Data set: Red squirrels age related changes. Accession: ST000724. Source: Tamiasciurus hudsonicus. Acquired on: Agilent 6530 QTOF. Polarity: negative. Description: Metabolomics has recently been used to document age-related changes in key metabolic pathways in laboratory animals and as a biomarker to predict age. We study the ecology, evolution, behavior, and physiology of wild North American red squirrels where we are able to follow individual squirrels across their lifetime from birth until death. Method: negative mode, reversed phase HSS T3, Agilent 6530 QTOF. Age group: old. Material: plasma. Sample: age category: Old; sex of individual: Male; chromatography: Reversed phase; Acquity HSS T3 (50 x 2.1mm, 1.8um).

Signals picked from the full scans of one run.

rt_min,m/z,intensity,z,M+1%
21.88,313.238,6.6e3,1,22
21.88,814.555,1.9e3,1,62
21.88,455.246,1.4e3,-,-
21.88,620.287,1.3e3,-,-
21.89,449.153,6.3e3,-,-
21.89,335.218,2.8e3,-,-
21.89,450.149,2.4e3,-,-
21.89,790.553,2.2e3,-,-
21.90,474.263,5.5e3,-,-
21.90,731.418,3.3e3,1,51
21.90,739.415,3.0e3,-,-
21.90,807.508,2.7e3,1,59
21.90,624.262,1.7e3,-,-
21.90,824.542,1.6e3,1,64
21.90,717.403,1.4e3,-,-
21.90,743.274,2.9e3,1,45
21.90,858.518,2.4e3,1,59
21.90,532.135,1.7e3,-,-
21.90,928.484,1.4e3,-,-
21.90,761.406,1.3e3,1,49
21.91,838.337,4.9e3,-,-
21.91,835.351,3.3e3,1,72
21.91,517.116,3.0e3,1,35
21.91,503.077,2.7e3,-,-
21.91,534.094,2.7e3,1,35
21.91,478.296,2.1e3,-,-
21.92,475.132,5.5e3,1,30
21.92,153.869,4.6e3,-,-
21.92,880.275,4.3e3,1,43
21.92,839.348,4.2e3,-,-
21.92,417.175,3.9e3,-,-
21.92,155.865,3.3e3,-,-
21.92,842.524,2.9e3,-,-
21.92,510.320,2.8e3,-,-
21.92,440.194,2.7e3,-,-
21.92,357.264,2.4e3,1,29
21.92,478.288,2.2e3,-,-
21.92,847.328,1.8e3,1,57
21.92,675.360,1.6e3,1,61
21.92,857.338,1.3e3,1,45
21.92,913.367,1.2e3,-,-
21.93,845.376,4.0e3,1,46
21.93,505.074,3.6e3,-,-
21.93,531.135,3.5e3,-,-
21.93,450.263,2.8e3,-,-
21.93,610.247,1.9e3,-,-
21.93,515.101,1.5e3,-,-
21.93,575.145,1.4e3,-,-
21.93,495.109,1.3e3,-,-
21.94,513.175,6.0e3,1,24
21.94,507.146,3.9e3,1,34
21.94,271.227,3.5e3,-,-
21.94,525.132,2.2e3,-,-
21.94,727.447,1.7e3,-,-
21.94,938.508,1.5e3,-,-
21.95,506.129,4.1e3,-,-
21.95,619.291,3.3e3,-,-
21.95,581.163,2.1e3,-,-
21.95,305.247,2.0e3,-,-
21.95,504.142,1.3e3,-,-
21.95,319.225,3.8e3,1,24
21.95,401.253,3.2e3,-,-
21.95,185.190,1.3e3,-,-
21.95,607.319,1.3e3,-,-
21.96,429.301,7.5e3,1,31
21.96,475.306,7.0e3,1,30
21.96,606.306,3.7e3,-,-
21.96,497.291,1.7e3,-,-
21.96,229.182,1.7e3,-,-
21.96,596.282,1.4e3,-,-
21.97,479.336,4.0e3,1,29
21.97,269.212,3.8e3,-,-
21.97,257.179,2.7e3,-,-
21.97,433.294,2.0e3,-,-
21.97,465.283,1.8e3,-,-
21.97,697.365,1.6e3,-,-
21.98,311.173,1.9e3,1,20
21.98,573.342,1.8e3,-,-
21.98,488.306,1.7e3,-,-
21.98,229.179,1.7e3,-,-
21.98,102.945,1.5e3,-,-
21.99,293.213,4.4e3,1,23
21.99,363.219,2.5e3,-,-
21.99,321.241,2.0e3,-,-
21.99,997.625,1.6e3,-,-
22.00,896.532,3.8e3,1,57
22.00,859.450,3.5e3,-,-
22.00,655.397,3.5e3,1,44
22.00,719.350,2.6e3,1,57
22.00,622.421,2.5e3,-,-
22.00,702.340,2.0e3,-,-
22.00,816.570,1.7e3,-,-
22.00,679.388,1.4e3,-,-
22.00,622.291,7.0e3,1,29
22.00,700.311,5.4e3,1,36
22.00,635.417,5.3e3,1,51
22.00,694.288,2.4e3,1,54
22.00,768.302,2.1e3,-,-
22.00,814.556,1.8e3,1,46
22.00,317.136,1.3e3,-,-
22.01,504.308,6.5e3,1,28
22.01,636.262,6.2e3,1,48
22.01,650.277,6.1e3,1,48
22.01,677.894,2.9e3,2,109
22.01,690.281,2.1e3,-,-
22.01,165.894,1.4e3,-,-
22.01,424.154,1.2e3,-,-
22.02,836.542,4.5e3,-,-
22.02,173.926,3.3e3,-,-
22.03,385.205,8.1e3,1,20
22.03,995.610,3.8e3,1,67
22.03,418.230,3.4e3,2,48
22.03,128.949,2.2e3,-,-
22.03,466.291,1.8e3,-,-
22.03,507.322,1.7e3,-,-
22.03,387.220,1.5e3,-,-
22.03,406.307,1.5e3,-,-
22.04,101.935,5.3e3,-,-
22.04,314.119,5.2e3,-,-
22.04,594.307,4.0e3,1,50
22.04,145.926,2.8e3,-,-
22.04,544.268,2.8e3,-,-
22.04,657.345,2.6e3,-,-
22.04,674.278,2.2e3,-,-
22.04,98.939,2.1e3,-,-
22.04,701.338,2.1e3,-,-
22.04,285.118,2.1e3,-,-
22.04,660.264,2.0e3,-,-
22.04,958.603,1.7e3,1,38
22.04,375.176,1.6e3,-,-
22.04,361.236,1.6e3,-,-
22.05,381.260,7.4e3,1,22
22.05,717.332,6.7e3,1,58
22.05,677.378,4.9e3,-,-
22.05,309.175,3.4e3,-,-
22.05,119.908,2.6e3,-,-
22.05,613.330,2.4e3,-,-
22.05,215.032,2.0e3,-,-
22.05,742.271,1.8e3,-,-
22.05,746.334,1.8e3,-,-
22.05,998.662,1.8e3,-,-
22.05,720.425,1.7e3,-,-
22.05,146.926,1.5e3,-,-
22.05,598.249,1.5e3,-,-
22.05,646.291,1.5e3,1,41
22.05,743.349,1.4e3,-,-
22.05,118.927,1.4e3,-,-
22.05,197.023,1.4e3,-,-
22.05,343.230,1.4e3,-,-
22.05,724.314,1.3e3,-,-
22.05,753.384,4.1e3,1,52
22.05,450.334,2.9e3,-,-
22.05,347.257,2.4e3,-,-
22.05,821.374,1.6e3,-,-
22.05,438.263,1.5e3,-,-
22.05,584.279,1.5e3,-,-
22.05,452.329,1.4e3,-,-
22.06,163.897,3.1e3,-,-
22.06,460.364,2.8e3,-,-
22.06,129.936,2.8e3,-,-
22.06,568.270,2.1e3,1,28
22.06,864.531,1.9e3,1,54
22.06,498.319,1.5e3,-,-
22.06,939.583,1.5e3,1,69
22.06,529.323,1.5e3,-,-
22.07,524.278,4.9e3,1,41
22.08,552.330,3.4e3,1,36
22.08,407.286,2.1e3,-,-
22.08,768.427,1.6e3,-,-
22.08,379.134,1.5e3,-,-
22.08,784.425,1.4e3,1,48
22.09,174.955,4.0e3,-,-
22.09,411.230,2.3e3,1,45
22.09,824.455,1.9e3,1,44
22.09,375.184,1.6e3,-,-
22.09,890.537,1.3e3,1,47
22.10,389.163,4.8e3,1,21
22.10,335.220,3.5e3,-,-
22.10,311.169,3.4e3,-,-
22.10,349.237,3.3e3,1,25
22.10,164.925,1.4e3,-,-
22.10,463.288,1.3e3,-,-
22.10,682.393,6.6e3,1,41
22.10,435.305,2.0e3,-,-
22.10,351.252,1.7e3,-,-
22.10,463.293,1.5e3,-,-
22.10,718.389,1.4e3,-,-
22.11,269.212,7.1e3,1,18
22.11,622.293,6.9e3,-,-
22.11,700.309,5.4e3,1,31
22.11,345.242,2.5e3,-,-
22.11,621.367,1.8e3,-,-
22.11,768.291,1.6e3,-,-
22.11,864.548,1.6e3,-,-
22.11,363.241,1.4e3,-,-
22.11,788.546,1.4e3,-,-
22.12,227.202,7.7e3,1,17
22.12,636.262,6.5e3,1,44
22.12,433.239,3.7e3,-,-
22.12,790.525,3.6e3,1,39
22.12,816.573,2.6e3,1,48
22.12,694.290,2.3e3,1,38
22.12,134.864,1.7e3,-,-
22.12,179.056,1.6e3,-,-
22.12,712.262,1.4e3,-,-
22.13,650.278,7.9e3,1,42
22.13,213.186,7.0e3,1,15
22.13,737.447,3.8e3,-,-
22.13,365.231,2.6e3,1,24
22.13,281.172,2.4e3,-,-
22.13,401.287,1.5e3,-,-
22.14,383.225,1.9e3,-,-
22.14,568.335,1.7e3,-,-
22.14,738.469,1.4e3,-,-
22.14,529.315,1.4e3,-,-
22.14,426.173,1.2e3,-,-
22.15,818.591,6.4e3,1,53
22.15,386.197,4.8e3,-,-
22.15,675.409,1.8e3,1,46
22.15,407.278,1.3e3,-,-
22.15,674.285,1.6e3,-,-
22.16,341.213,5.4e3,1,28
22.16,528.309,3.1e3,-,-
22.16,479.318,2.1e3,-,-
22.16,279.232,1.8e3,-,-
22.16,405.264,1.7e3,-,-
22.16,660.264,1.5e3,1,42
22.17,544.269,5.2e3,1,29
22.17,656.320,4.8e3,1,41
22.17,864.520,2.9e3,1,45
22.17,842.568,2.3e3,-,-
22.17,369.211,1.7e3,-,-
22.17,977.566,1.3e3,1,58
22.18,333.220,8.3e3,1,22
22.18,577.373,1.4e3,-,-
22.19,480.311,5.4e3,1,35
22.19,794.591,5.3e3,1,57
22.19,431.313,2.4e3,-,-
22.19,293.178,2.1e3,-,-
22.19,728.401,1.7e3,-,-
22.19,670.291,1.5e3,-,-
22.20,712.404,5.5e3,1,37
22.20,626.278,4.9e3,1,47
22.20,351.253,3.3e3,-,-
22.20,536.266,1.3e3,-,-
22.20,335.229,6.0e3,1,20
22.20,598.292,3.7e3,1,38
22.20,349.239,3.2e3,1,27
22.20,742.412,2.2e3,1,44
22.20,337.234,2.1e3,-,-
22.20,311.256,1.2e3,-,-
22.21,367.245,7.3e3,1,31
22.21,762.417,5.0e3,1,40
22.21,888.534,2.8e3,1,51
22.21,305.247,1.6e3,-,-
22.21,620.320,1.3e3,1,54
22.22,798.441,4.7e3,1,45
22.22,257.212,3.9e3,-,-
22.22,349.237,3.8e3,1,22
22.22,710.391,3.3e3,1,40
22.22,427.196,2.0e3,-,-
22.22,319.160,1.9e3,-,-
22.23,788.431,4.5e3,1,47
22.23,281.172,2.6e3,-,-
22.23,342.114,2.5e3,-,-
22.23,776.435,2.4e3,1,48
22.23,595.383,2.2e3,-,-
22.23,766.417,2.1e3,1,50
22.23,780.424,2.0e3,1,47
22.23,279.164,2.0e3,-,-
22.23,752.400,1.7e3,1,49
22.23,110.976,1.6e3,-,-
22.23,332.085,1.4e3,-,-
22.23,648.344,1.3e3,-,-
22.23,794.431,1.3e3,1,53
22.24,887.550,4.8e3,-,-
22.24,580.316,3.4e3,-,-
22.24,708.398,2.8e3,1,32
22.24,369.237,2.6e3,1,33
22.24,379.136,2.0e3,-,-
22.24,727.415,1.5e3,-,-
22.24,748.402,1.5e3,1,57
22.24,145.925,1.5e3,-,-
22.24,382.261,1.5e3,-,-
22.24,275.171,1.4e3,-,-
22.24,876.478,1.3e3,-,-
22.24,582.322,1.2e3,-,-
22.24,325.186,1.2e3,-,-
22.25,389.162,8.0e3,1,26
22.25,131.944,5.0e3,-,-
22.25,379.272,2.5e3,-,-
22.25,119.908,2.3e3,-,-
22.25,347.258,1.8e3,-,-
22.25,457.146,1.7e3,-,-
22.25,724.410,1.6e3,-,-
22.25,658.340,1.5e3,-,-
22.25,758.410,1.3e3,-,-
22.25,615.388,5.3e3,-,-
22.25,463.291,4.2e3,1,43
22.25,319.260,4.1e3,1,25
22.25,680.381,3.7e3,-,-
22.25,668.379,3.4e3,-,-
22.25,174.955,3.3e3,-,-
22.25,163.897,3.2e3,-,-
22.25,681.386,2.8e3,-,-
22.25,806.454,2.7e3,1,57
22.25,502.293,2.1e3,-,-
22.25,854.479,1.9e3,-,-
22.25,136.892,1.5e3,-,-
22.25,782.433,1.4e3,1,47
22.26,700.400,4.7e3,1,43
22.26,381.260,4.4e3,-,-
22.26,684.370,4.2e3,-,-
22.26,285.208,4.2e3,-,-
22.26,134.893,3.5e3,-,-
22.26,101.935,3.2e3,-,-
22.26,650.367,3.2e3,1,53
22.26,595.356,2.8e3,-,-
22.26,919.474,2.8e3,1,61
22.26,750.418,2.3e3,1,44
22.26,686.370,2.3e3,1,41
22.26,682.389,2.1e3,1,62
22.26,685.384,2.0e3,-,-
22.26,248.961,1.8e3,-,-
22.26,740.418,1.6e3,-,-
22.26,810.442,1.6e3,-,-
22.26,617.400,1.5e3,-,-
22.26,792.434,1.5e3,1,53
22.26,98.939,1.4e3,-,-
22.26,804.435,1.4e3,-,-
22.26,669.390,1.2e3,-,-
22.27,722.395,3.1e3,-,-
22.27,365.243,3.1e3,-,-
22.27,678.378,1.7e3,-,-
22.28,376.156,8.0e3,-,-
22.28,577.375,7.2e3,-,-
22.28,598.292,5.2e3,-,-
22.28,676.314,4.5e3,1,42
22.28,614.346,3.6e3,-,-
22.28,426.172,2.2e3,-,-
22.28,688.266,1.7e3,-,-
22.28,629.516,1.6e3,-,-
22.28,859.581,1.5e3,-,-
22.29,612.263,5.8e3,-,-
22.29,487.295,5.2e3,1,25
22.29,792.576,3.6e3,1,46
22.29,511.296,2.1e3,-,-
22.29,461.325,1.4e3,-,-
22.30,626.278,7.7e3,1,40
22.30,730.422,6.3e3,-,-
22.30,542.543,2.3e3,-,-
22.30,343.083,3.9e3,1,24
22.31,526.294,3.3e3,-,-
22.31,255.231,1.5e3,-,-
22.31,725.410,1.2e3,-,-
22.32,744.357,6.2e3,1,53
22.32,761.358,5.6e3,1,54
22.32,389.271,3.7e3,1,30
22.32,766.553,1.4e3,-,-
22.33,947.611,5.9e3,1,49
22.33,327.254,5.3e3,-,-
22.33,345.209,2.0e3,-,-
22.33,714.506,1.5e3,-,-
22.33,841.498,1.3e3,-,-
22.34,820.550,8.1e3,1,50
22.34,295.228,5.1e3,1,20
22.34,275.198,2.8e3,-,-
22.34,501.321,2.1e3,-,-
22.34,717.494,1.4e3,-,-
22.35,645.491,8.2e3,1,55
22.35,844.548,4.1e3,1,51
22.35,973.625,2.9e3,1,66
22.35,719.394,2.6e3,-,-
22.35,703.339,2.4e3,-,-
22.35,731.427,2.1e3,-,-
22.35,472.156,1.9e3,1,36
22.35,357.161,1.8e3,-,-
22.35,634.353,3.2e3,-,-
22.35,656.375,2.7e3,1,47
22.35,907.540,2.4e3,-,-
22.35,428.130,2.3e3,-,-
22.35,842.515,1.7e3,1,56
22.35,624.336,1.4e3,-,-
22.35,429.148,1.3e3,-,-
22.36,580.319,7.9e3,1,33
22.36,319.186,5.6e3,-,-
22.36,502.296,5.6e3,-,-
22.36,325.273,3.4e3,1,30
22.36,924.592,3.3e3,1,57
22.36,658.340,3.0e3,-,-
22.36,676.316,2.7e3,-,-
22.36,399.132,2.2e3,-,-
22.36,866.524,1.7e3,-,-
22.36,447.135,1.6e3,-,-
22.36,600.298,1.2e3,-,-
22.37,380.131,2.5e3,-,-
22.37,460.284,2.4e3,-,-
22.37,578.348,2.0e3,-,-
22.37,628.340,1.6e3,-,-
22.37,353.202,1.5e3,-,-
